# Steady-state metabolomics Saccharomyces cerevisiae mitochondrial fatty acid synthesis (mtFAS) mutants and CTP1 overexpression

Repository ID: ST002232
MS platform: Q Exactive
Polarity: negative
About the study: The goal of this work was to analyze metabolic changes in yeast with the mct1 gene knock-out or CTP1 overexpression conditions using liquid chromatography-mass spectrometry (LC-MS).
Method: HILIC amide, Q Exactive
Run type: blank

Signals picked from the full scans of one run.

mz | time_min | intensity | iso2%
146.073 | 1.71 | 5.1e6 | -
133.041 | 1.71 | 4.2e6 | 22
200.094 | 1.71 | 4.1e6 | -
161.083 | 1.71 | 4.1e6 | -
108.021 | 1.71 | 4.0e6 | -
216.854 | 1.71 | 3.4e6 | -
114.934 | 1.71 | 3.3e6 | -
212.094 | 1.71 | 3.3e6 | -
202.074 | 1.71 | 3.1e6 | -
115.031 | 1.71 | 2.8e6 | -
123.020 | 1.71 | 2.7e6 | -
239.105 | 1.71 | 2.5e6 | -
164.047 | 1.71 | 2.5e6 | -
227.105 | 1.71 | 2.3e6 | -
228.089 | 1.71 | 2.3e6 | -
204.089 | 1.71 | 2.1e6 | -
211.074 | 1.72 | 3.1e6 | -
252.100 | 1.72 | 2.9e6 | -
153.992 | 1.73 | 4.6e6 | -
136.892 | 1.73 | 4.5e6 | -
165.935 | 1.73 | 3.2e6 | -
234.820 | 1.73 | 2.3e6 | -
92.026 | 1.73 | 9.9e6 | -
147.068 | 1.73 | 9.5e6 | -
93.010 | 1.73 | 9.0e6 | -
148.052 | 1.73 | 9.0e6 | -
146.036 | 1.73 | 8.6e6 | -
186.079 | 1.73 | 8.3e6 | -
116.026 | 1.73 | 8.2e6 | -
163.063 | 1.73 | 8.2e6 | -
144.057 | 1.73 | 7.4e6 | -
198.079 | 1.73 | 6.9e6 | -
89.015 | 1.73 | 6.3e6 | -
175.063 | 1.73 | 6.2e6 | -
107.025 | 1.73 | 6.2e6 | -
173.083 | 1.73 | 5.5e6 | -
213.089 | 1.73 | 5.4e6 | -
173.047 | 1.73 | 5.3e6 | -
225.089 | 1.73 | 4.9e6 | -
184.063 | 1.73 | 4.7e6 | -
147.031 | 1.73 | 4.6e6 | -
149.047 | 1.73 | 4.5e6 | -
119.025 | 1.73 | 4.4e6 | -
82.030 | 1.73 | 4.2e6 | -
156.057 | 1.73 | 4.1e6 | -
159.031 | 1.73 | 4.1e6 | -
177.078 | 1.73 | 4.1e6 | -
189.078 | 1.73 | 4.1e6 | -
155.037 | 1.73 | 4.0e6 | -
183.068 | 1.73 | 4.0e6 | -
187.063 | 1.73 | 3.9e6 | -
143.037 | 1.73 | 3.9e6 | -
210.079 | 1.73 | 3.9e6 | -
160.052 | 1.73 | 3.8e6 | -
162.068 | 1.73 | 3.8e6 | -
196.063 | 1.73 | 3.7e6 | -
158.047 | 1.73 | 3.7e6 | -
99.020 | 1.73 | 3.5e6 | -
117.021 | 1.73 | 3.5e6 | -
121.041 | 1.73 | 3.4e6 | -
108.021 | 1.73 | 3.3e6 | -
111.020 | 1.73 | 3.3e6 | -
142.041 | 1.73 | 3.2e6 | -
135.032 | 1.73 | 3.2e6 | -
214.074 | 1.73 | 3.1e6 | -
174.079 | 1.73 | 3.1e6 | -
169.052 | 1.73 | 3.0e6 | -
188.058 | 1.73 | 3.0e6 | -
200.058 | 1.73 | 2.9e6 | -
182.047 | 1.73 | 2.9e6 | -
99.926 | 1.73 | 2.9e6 | -
158.036 | 1.73 | 2.8e6 | -
106.045 | 1.73 | 2.8e6 | -
170.047 | 1.73 | 2.8e6 | -
106.038 | 1.73 | 2.7e6 | -
141.021 | 1.73 | 2.7e6 | -
118.005 | 1.73 | 2.7e6 | -
190.074 | 1.73 | 2.6e6 | -
119.062 | 1.73 | 2.5e6 | -
191.058 | 1.73 | 2.5e6 | -
104.026 | 1.73 | 2.4e6 | -
121.028 | 1.73 | 2.4e6 | -
97.005 | 1.73 | 2.4e6 | -
148.063 | 1.73 | 2.3e6 | -
146.047 | 1.73 | 2.2e6 | -
188.094 | 1.74 | 2.7e6 | -
162.079 | 1.74 | 2.7e6 | -
96.057 | 1.74 | 5.7e6 | -
82.030 | 1.74 | 5.2e6 | -
82.041 | 1.74 | 5.1e6 | -
94.005 | 1.74 | 4.7e6 | -
108.057 | 1.74 | 3.3e6 | -
112.016 | 1.74 | 2.9e6 | -
81.046 | 1.74 | 2.9e6 | -
93.021 | 1.74 | 2.7e6 | -
125.036 | 1.74 | 2.3e6 | -
138.031 | 1.74 | 2.2e6 | -
110.036 | 1.75 | 7.2e6 | -
93.010 | 1.76 | 7.0e6 | -
181.930 | 1.76 | 3.2e6 | -
94.005 | 1.76 | 3.5e6 | -
81.046 | 1.76 | 2.5e6 | -
82.041 | 1.78 | 5.5e6 | -
108.057 | 1.79 | 3.9e6 | -
110.036 | 1.82 | 7.3e6 | -
96.057 | 1.82 | 6.4e6 | -
135.945 | 1.82 | 6.1e6 | -
82.030 | 1.82 | 5.7e6 | -
82.041 | 1.82 | 5.6e6 | -
137.941 | 1.82 | 2.4e6 | -
94.005 | 1.82 | 3.2e6 | -
207.139 | 1.83 | 7.4e6 | -
136.892 | 1.83 | 7.3e6 | -
153.992 | 1.83 | 6.9e6 | -
165.935 | 1.83 | 4.0e6 | -
234.820 | 1.83 | 2.9e6 | -
135.895 | 1.83 | 2.5e6 | -
115.921 | 1.84 | 3.2e6 | -
82.030 | 1.85 | 2.9e6 | -
135.945 | 1.86 | 3.9e6 | -
123.057 | 1.89 | 6.3e6 | -
82.030 | 1.89 | 5.4e6 | -
108.057 | 1.89 | 4.8e6 | -
134.073 | 1.89 | 3.4e6 | -
138.067 | 1.89 | 2.7e6 | -
135.057 | 1.89 | 2.5e6 | -
173.083 | 1.90 | 9.1e6 | -
200.094 | 1.90 | 8.3e6 | -
150.067 | 1.90 | 8.1e6 | -
89.015 | 1.90 | 7.0e6 | -
185.083 | 1.90 | 6.7e6 | 22
210.079 | 1.90 | 6.7e6 | -
237.089 | 1.90 | 6.6e6 | -
212.094 | 1.90 | 6.3e6 | 15
160.052 | 1.90 | 6.2e6 | -
162.068 | 1.90 | 5.9e6 | -
174.079 | 1.90 | 5.7e6 | -
252.100 | 1.90 | 5.5e6 | -
155.037 | 1.90 | 5.2e6 | -
188.094 | 1.90 | 5.1e6 | -
216.089 | 1.90 | 5.0e6 | -
214.074 | 1.90 | 4.9e6 | -
142.041 | 1.90 | 4.6e6 | -
119.062 | 1.90 | 4.4e6 | -
239.105 | 1.90 | 4.4e6 | -
158.036 | 1.90 | 3.8e6 | -
170.047 | 1.90 | 3.7e6 | -
135.068 | 1.90 | 3.7e6 | -
191.058 | 1.90 | 3.5e6 | -
226.074 | 1.90 | 3.0e6 | -
255.100 | 1.90 | 3.0e6 | -
230.105 | 1.90 | 2.9e6 | -
264.100 | 1.90 | 2.9e6 | -
141.021 | 1.90 | 2.8e6 | -
146.047 | 1.90 | 2.8e6 | -
165.078 | 1.90 | 2.6e6 | -
181.052 | 1.90 | 2.6e6 | -
164.083 | 1.90 | 2.6e6 | -
240.089 | 1.90 | 2.6e6 | -
226.110 | 1.90 | 2.6e6 | -
176.083 | 1.90 | 2.5e6 | -
222.078 | 1.90 | 2.4e6 | -
213.078 | 1.90 | 2.4e6 | -
278.116 | 1.90 | 2.4e6 | -
242.105 | 1.90 | 2.3e6 | -
195.068 | 1.90 | 2.2e6 | -
240.100 | 1.90 | 2.2e6 | -
282.111 | 1.90 | 2.2e6 | -
249.089 | 1.90 | 2.2e6 | -
254.116 | 1.90 | 2.2e6 | -
253.084 | 1.90 | 2.2e6 | -
179.058 | 1.90 | 2.1e6 | -
117.046 | 1.90 | 2.1e6 | -
116.026 | 1.91 | 9.4e6 | -
213.089 | 1.91 | 9.4e6 | 19
225.089 | 1.91 | 9.0e6 | 14
146.073 | 1.91 | 7.9e6 | 12
175.063 | 1.91 | 7.5e6 | -
173.047 | 1.91 | 7.1e6 | -
184.063 | 1.91 | 6.8e6 | 27
161.083 | 1.91 | 6.6e6 | -
187.063 | 1.91 | 6.3e6 | -
156.057 | 1.91 | 6.3e6 | -
189.078 | 1.91 | 6.2e6 | -
161.047 | 1.91 | 6.2e6 | -
183.068 | 1.91 | 6.0e6 | 21
177.078 | 1.91 | 5.7e6 | -
211.074 | 1.91 | 5.6e6 | -
119.025 | 1.91 | 5.6e6 | -
196.063 | 1.91 | 5.6e6 | -
158.047 | 1.91 | 5.5e6 | -
169.052 | 1.91 | 5.3e6 | -
202.074 | 1.91 | 4.9e6 | 17
117.021 | 1.91 | 4.4e6 | -
182.047 | 1.91 | 4.4e6 | -
227.105 | 1.91 | 4.3e6 | -
158.073 | 1.91 | 4.1e6 | -
143.037 | 1.91 | 4.1e6 | -
188.058 | 1.91 | 4.0e6 | -
162.079 | 1.91 | 4.0e6 | -
108.021 | 1.91 | 3.9e6 | -
201.078 | 1.91 | 3.7e6 | -
228.089 | 1.91 | 3.6e6 | -
224.094 | 1.91 | 3.3e6 | -
223.074 | 1.91 | 3.2e6 | -
115.031 | 1.91 | 3.1e6 | -
199.074 | 1.91 | 3.1e6 | -
160.063 | 1.91 | 3.0e6 | -
199.063 | 1.91 | 2.9e6 | -
197.083 | 1.91 | 2.9e6 | -
185.047 | 1.91 | 2.8e6 | -
201.090 | 1.91 | 2.8e6 | -
241.084 | 1.91 | 2.6e6 | -
176.047 | 1.91 | 2.6e6 | -
104.026 | 1.91 | 2.5e6 | -
238.085 | 1.91 | 2.5e6 | -
191.094 | 1.91 | 2.5e6 | -
106.045 | 1.91 | 2.5e6 | -
172.052 | 1.91 | 2.5e6 | -
205.073 | 1.91 | 2.4e6 | -
135.020 | 1.91 | 2.3e6 | -
170.073 | 1.91 | 2.2e6 | -
134.895 | 1.91 | 3.8e6 | -
200.058 | 1.91 | 3.8e6 | -
266.116 | 1.91 | 3.7e6 | -
251.105 | 1.91 | 3.4e6 | -
204.089 | 1.91 | 3.1e6 | -
229.084 | 1.91 | 2.9e6 | -
187.074 | 1.91 | 2.9e6 | -
190.074 | 1.91 | 2.9e6 | -
243.100 | 1.91 | 2.8e6 | -
203.094 | 1.91 | 2.5e6 | -
215.105 | 1.91 | 2.3e6 | -
99.020 | 1.94 | 3.3e6 | -
110.036 | 1.94 | 7.6e6 | -
107.025 | 1.94 | 7.6e6 | -
82.041 | 1.94 | 6.4e6 | -
96.057 | 1.94 | 6.3e6 | -
95.025 | 1.94 | 6.2e6 | -
82.030 | 1.94 | 6.1e6 | -
81.046 | 1.94 | 3.5e6 | -
125.036 | 1.94 | 2.6e6 | -
97.005 | 1.94 | 2.2e6 | -
165.935 | 1.97 | 5.1e6 | -
136.892 | 1.98 | 4.0e6 | -
93.010 | 1.99 | 9.7e6 | -
107.025 | 1.99 | 9.5e6 | -
110.036 | 1.99 | 9.3e6 | -
150.068 | 1.99 | 8.4e6 | -
96.057 | 1.99 | 8.0e6 | -
82.041 | 1.99 | 7.6e6 | -
120.021 | 1.99 | 7.5e6 | -
123.057 | 1.99 | 7.0e6 | -
95.025 | 1.99 | 7.0e6 | -
149.047 | 1.99 | 6.9e6 | -
147.032 | 1.99 | 6.4e6 | -
94.005 | 1.99 | 5.8e6 | -
121.041 | 1.99 | 5.3e6 | -
159.031 | 1.99 | 5.3e6 | -
108.021 | 1.99 | 5.0e6 | -
117.021 | 1.99 | 4.6e6 | -
150.031 | 1.99 | 4.5e6 | -
153.992 | 1.99 | 4.3e6 | -
108.057 | 1.99 | 4.3e6 | -
99.020 | 1.99 | 4.2e6 | -
111.020 | 1.99 | 4.1e6 | -
81.046 | 1.99 | 4.1e6 | -
135.032 | 1.99 | 4.0e6 | -
123.020 | 1.99 | 3.6e6 | -
164.047 | 1.99 | 3.5e6 | -
148.063 | 1.99 | 3.4e6 | -
118.005 | 1.99 | 3.2e6 | -
97.005 | 1.99 | 3.2e6 | -
138.068 | 1.99 | 3.1e6 | -
104.026 | 1.99 | 3.0e6 | -
137.036 | 1.99 | 3.0e6 | -
134.060 | 1.99 | 2.9e6 | -
138.031 | 1.99 | 2.9e6 | -
79.030 | 1.99 | 2.8e6 | -
93.021 | 1.99 | 2.7e6 | -
124.016 | 1.99 | 2.7e6 | -
125.036 | 1.99 | 2.7e6 | -
165.078 | 1.99 | 2.5e6 | -
162.031 | 1.99 | 2.5e6 | -
144.021 | 1.99 | 2.5e6 | -
165.042 | 1.99 | 2.4e6 | -
174.042 | 1.99 | 2.4e6 | -
152.047 | 1.99 | 2.4e6 | -
119.037 | 1.99 | 2.3e6 | -
97.041 | 1.99 | 2.3e6 | -
123.032 | 1.99 | 2.3e6 | -
177.042 | 1.99 | 2.3e6 | -
112.016 | 1.99 | 2.3e6 | -
96.009 | 1.99 | 2.2e6 | -
136.015 | 1.99 | 2.2e6 | -
151.052 | 1.99 | 2.2e6 | -
164.083 | 1.99 | 2.2e6 | -
98.025 | 1.99 | 2.1e6 | -
252.100 | 2.00 | 3.2e6 | -
85.004 | 2.02 | 3.7e6 | -
95.917 | 2.02 | 3.2e6 | -
82.041 | 2.06 | 5.0e6 | -
225.090 | 2.06 | 5.3e6 | -
237.089 | 2.06 | 3.4e6 | -
252.100 | 2.06 | 2.6e6 | -
210.079 | 2.07 | 4.2e6 | 9
124.052 | 2.09 | 8.6e6 | -
110.036 | 2.09 | 6.8e6 | -
107.025 | 2.09 | 6.6e6 | -
96.057 | 2.09 | 6.0e6 | -
82.030 | 2.09 | 5.3e6 | -
95.025 | 2.09 | 5.0e6 | -
82.041 | 2.09 | 4.8e6 | -
123.057 | 2.09 | 4.7e6 | -
108.021 | 2.09 | 3.8e6 | -
99.020 | 2.09 | 3.3e6 | -
107.038 | 2.09 | 3.3e6 | -
81.046 | 2.09 | 3.2e6 | -
108.057 | 2.09 | 3.1e6 | -
104.026 | 2.09 | 2.8e6 | -
111.020 | 2.09 | 2.2e6 | -
138.067 | 2.09 | 2.2e6 | -
185.083 | 2.10 | 3.9e6 | -
135.945 | 2.10 | 3.6e6 | -
239.105 | 2.10 | 2.5e6 | -
124.052 | 2.11 | 9.2e6 | -
107.025 | 2.11 | 8.0e6 | -
110.036 | 2.11 | 7.4e6 | -
96.057 | 2.11 | 6.4e6 | -
95.025 | 2.11 | 6.1e6 | -
82.030 | 2.11 | 5.9e6 | -
82.041 | 2.11 | 5.8e6 | -
121.041 | 2.11 | 3.9e6 | -
107.038 | 2.11 | 3.8e6 | -
108.057 | 2.11 | 3.7e6 | -
111.020 | 2.11 | 3.5e6 | -
81.046 | 2.11 | 3.5e6 | -
135.068 | 2.11 | 2.6e6 | -
138.068 | 2.11 | 2.3e6 | -
108.021 | 2.12 | 4.4e6 | -
160.063 | 2.12 | 2.5e6 | -
97.005 | 2.12 | 2.5e6 | -
119.062 | 2.12 | 2.2e6 | -
124.015 | 2.12 | 2.9e6 | -
121.028 | 2.13 | 2.8e6 | -
106.045 | 2.13 | 2.2e6 | -
136.892 | 2.14 | 4.7e6 | -
82.030 | 2.14 | 4.5e6 | -
125.036 | 2.14 | 2.2e6 | -
94.005 | 2.15 | 6.0e6 | -
165.935 | 2.15 | 4.2e6 | -
153.992 | 2.15 | 3.5e6 | -
93.021 | 2.15 | 3.0e6 | -
107.025 | 2.18 | 6.8e6 | -
108.021 | 2.18 | 4.2e6 | -
104.026 | 2.18 | 2.4e6 | -
106.045 | 2.18 | 2.4e6 | -
92.026 | 2.18 | 9.5e6 | -
134.895 | 2.18 | 8.0e6 | -
94.005 | 2.18 | 6.4e6 | -
110.036 | 2.18 | 5.9e6 | -
96.057 | 2.18 | 4.4e6 | -
82.041 | 2.18 | 4.2e6 | -
95.025 | 2.18 | 4.0e6 | -
136.892 | 2.18 | 2.9e6 | -
97.005 | 2.18 | 2.8e6 | -
165.935 | 2.18 | 2.6e6 | -
108.057 | 2.18 | 2.4e6 | -
81.046 | 2.18 | 2.3e6 | -
151.026 | 2.18 | 2.3e6 | -
112.016 | 2.18 | 2.2e6 | -
125.036 | 2.18 | 2.2e6 | -
138.031 | 2.18 | 2.2e6 | -
124.052 | 2.18 | 6.5e6 | -
93.021 | 2.19 | 3.5e6 | -
114.937 | 2.20 | 7.1e6 | -
116.935 | 2.20 | 3.2e6 | -
111.020 | 2.21 | 3.2e6 | -
135.068 | 2.22 | 2.4e6 | -
96.057 | 2.23 | 3.7e6 | -
82.030 | 2.25 | 3.2e6 | -
94.005 | 2.25 | 2.9e6 | -
118.005 | 2.25 | 2.6e6 | -
108.057 | 2.25 | 2.3e6 | -
91.030 | 2.25 | 8.7e6 | -
223.928 | 2.25 | 6.5e6 | -
124.052 | 2.25 | 5.6e6 | -
110.036 | 2.25 | 5.6e6 | -
240.943 | 2.25 | 4.9e6 | -
99.020 | 2.25 | 4.5e6 | -
108.021 | 2.25 | 4.3e6 | -
82.041 | 2.25 | 3.9e6 | -
96.057 | 2.25 | 3.7e6 | -
111.020 | 2.25 | 3.2e6 | -
123.020 | 2.25 | 2.7e6 | -
112.016 | 2.25 | 2.3e6 | -
136.015 | 2.25 | 2.3e6 | -
96.009 | 2.25 | 2.1e6 | -
122.036 | 2.26 | 9.2e6 | -
92.026 | 2.26 | 9.0e6 | -
